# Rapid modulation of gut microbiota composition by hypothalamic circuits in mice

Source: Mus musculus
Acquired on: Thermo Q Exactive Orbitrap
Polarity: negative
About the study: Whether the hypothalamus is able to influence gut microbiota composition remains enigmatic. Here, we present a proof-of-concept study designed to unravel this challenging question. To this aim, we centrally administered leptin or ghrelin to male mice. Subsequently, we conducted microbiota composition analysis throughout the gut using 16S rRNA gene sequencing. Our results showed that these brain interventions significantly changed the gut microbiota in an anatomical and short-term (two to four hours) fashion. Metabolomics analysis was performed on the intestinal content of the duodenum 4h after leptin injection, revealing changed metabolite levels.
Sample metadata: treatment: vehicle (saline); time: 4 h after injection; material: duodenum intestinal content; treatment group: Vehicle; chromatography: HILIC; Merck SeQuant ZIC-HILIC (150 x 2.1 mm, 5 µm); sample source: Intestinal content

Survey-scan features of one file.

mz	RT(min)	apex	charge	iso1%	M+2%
217.083	12.08	6.8e5	-	-	-
238.994	12.08	5.6e5	-	-	-
155.000	12.08	3.9e5	-	-	-
165.042	12.08	2.5e5	-	-	-
201.089	12.08	2.3e5	-	-	-
78.959	12.08	1.0e5	-	-	-
306.982	12.08	8.3e4	-	-	-
274.104	12.08	7.8e4	-	-	-
120.014	12.08	7.0e4	-	-	-
280.236	12.08	6.6e4	-	-	-
229.084	12.08	6.5e4	-	-	-
72.009	12.08	6.4e4	-	-	-
453.304	12.08	5.8e4	-	-	-
78.958	12.08	4.9e4	-	-	-
344.158	12.08	4.9e4	-	-	-
287.136	12.08	4.7e4	-	-	-
327.254	12.08	4.3e4	-	-	-
77.029	12.08	4.0e4	-	-	-
158.047	12.08	3.8e4	-	-	-
207.045	12.14	6.9e5	-	-	-
505.226	12.14	3.6e5	-	-	-
246.110	12.14	3.3e5	-	-	-
200.019	12.14	3.0e5	-	-	-
121.031	12.14	2.9e5	-	-	-
303.233	12.14	2.3e5	-	-	-
222.000	12.14	1.8e5	-	-	-
131.036	12.14	1.8e5	-	-	-
313.238	12.14	1.3e5	-	-	-
297.244	12.14	1.2e5	-	-	-
432.210	12.14	1.2e5	-	-	-
230.999	12.14	1.1e5	-	-	-
327.233	12.14	1.1e5	-	-	-
281.248	12.14	1.1e5	-	-	-
402.295	12.14	8.7e4	-	-	-
295.228	12.14	8.6e4	-	-	-
308.099	12.14	7.8e4	-	-	-
135.972	12.14	7.6e4	-	-	-
236.005	12.14	6.9e4	-	-	-
144.047	12.14	6.5e4	-	-	-
197.057	12.14	5.1e4	-	-	-
